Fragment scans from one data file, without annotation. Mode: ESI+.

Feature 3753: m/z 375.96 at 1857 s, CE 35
209.00 39.2, 226.19 39.5, 249.15 45.5, 249.99 39.2, 301.20 51.0, 307.03 42.4, 311.00 35.9, 316.10 52.1, 320.02 61.3, 331.00 43.2, 331.98 91.7, 332.99 36.5, 348.27 59.5, 357.15 68.1, 358.09 90.9, 359.38 78.0, 366.22 100.0, 367.45 50.9

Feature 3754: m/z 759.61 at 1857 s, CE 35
258.11 5.2, 275.24 4.0, 387.20 3.2, 500.39 3.2, 628.66 3.3, 648.09 2.5, 666.18 3.0, 670.64 2.9, 671.71 2.9, 714.54 2.8, 715.39 2.8, 716.98 6.5, 741.35 29.2, 743.49 30.5, 747.45 100.0, 748.92 5.4, 749.58 14.0, 750.41 3.6

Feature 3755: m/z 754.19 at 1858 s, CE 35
258.13 8.9, 275.28 5.1, 387.26 11.9, 444.31 7.7, 500.32 7.7, 557.27 4.3, 581.30 7.2, 599.49 9.9, 734.27 4.2, 735.53 14.0, 736.33 29.8, 737.37 6.0, 738.34 28.8, 741.51 34.9, 742.31 100.0, 742.96 5.7, 743.57 9.3, 744.25 9.8

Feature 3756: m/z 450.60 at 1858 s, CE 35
316.16 29.3, 322.11 44.0, 323.06 100.0, 324.04 77.5, 337.16 42.0, 364.90 39.2, 380.23 31.6, 393.38 67.7, 405.23 38.4, 407.17 39.7, 422.31 40.3, 432.45 72.0, 433.38 67.1, 434.34 78.1, 435.28 28.1, 441.10 89.3, 441.95 91.9, 450.84 48.3

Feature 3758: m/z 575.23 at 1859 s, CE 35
227.05 3.9, 244.06 2.0, 275.30 2.7, 325.34 4.1, 379.33 2.4, 397.35 9.8, 425.55 9.9, 434.54 100.0, 453.35 3.8, 461.13 4.9, 470.06 13.2, 566.08 6.1

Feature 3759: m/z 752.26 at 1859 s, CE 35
258.17 3.7, 387.27 5.8, 581.16 2.5, 599.32 5.1, 636.11 4.3, 679.61 4.7, 686.42 2.8, 687.49 3.2, 688.46 5.2, 707.07 2.6, 708.17 2.3, 731.63 3.4, 733.90 43.4, 734.56 10.4, 736.15 29.0, 740.03 100.0, 741.53 3.7, 742.43 2.9

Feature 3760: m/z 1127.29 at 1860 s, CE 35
599.32 2.4, 705.55 3.0, 907.68 2.8, 989.81 2.5, 1045.20 2.5, 1051.62 2.3, 1053.81 4.0, 1054.89 2.1, 1055.65 2.5, 1057.93 5.8, 1060.89 3.4, 1061.70 2.2, 1063.14 2.2, 1109.10 100.0, 1112.19 4.3

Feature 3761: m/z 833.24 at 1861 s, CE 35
534.73 16.4, 704.97 26.5, 705.91 23.2, 714.69 13.0, 756.91 13.2, 763.91 22.1, 765.89 13.2, 768.72 28.8, 770.20 24.3, 790.04 15.7, 813.12 16.5, 814.44 54.5, 815.28 100.0, 817.66 33.5, 818.84 17.7, 820.87 37.9, 821.63 23.7, 823.78 25.5

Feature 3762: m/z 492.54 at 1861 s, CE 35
364.93 17.3, 380.05 18.2, 400.13 18.8, 420.00 16.1, 427.74 19.5, 431.16 29.0, 435.39 23.6, 448.02 33.5, 449.66 18.8, 473.13 18.5, 474.18 85.2, 475.19 47.9, 476.40 18.9, 477.38 19.9, 482.77 35.5, 483.52 100.0, 484.72 19.0, 492.51 29.7

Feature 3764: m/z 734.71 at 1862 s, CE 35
240.12 17.1, 258.15 51.6, 275.22 22.8, 387.27 100.0, 388.38 18.5, 454.66 24.9, 482.28 27.4, 500.36 55.8, 581.44 32.2, 599.50 68.8, 600.52 15.4, 627.52 17.9, 668.48 13.2, 670.84 22.4, 671.67 19.3, 714.40 43.6, 715.11 30.4, 722.31 24.5

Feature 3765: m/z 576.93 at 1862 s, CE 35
398.15 9.3, 434.78 67.6, 435.72 100.0, 449.34 8.7, 471.36 14.8, 484.87 10.0, 503.15 16.2, 512.06 11.4, 513.06 9.5, 519.49 9.1, 532.36 11.6, 535.61 10.9, 558.37 48.0, 559.28 23.0, 560.21 14.1, 564.56 16.0, 567.74 53.4, 576.57 7.9

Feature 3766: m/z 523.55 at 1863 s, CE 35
225.94 3.2, 243.79 3.1, 262.15 3.2, 270.03 3.1, 376.15 4.1, 377.28 4.0, 379.94 14.1, 390.22 5.3, 395.39 3.4, 405.54 8.4, 414.58 100.0, 448.94 4.1, 452.39 3.8, 463.13 4.2, 505.61 51.2, 507.98 3.6, 514.09 17.4, 515.01 9.4
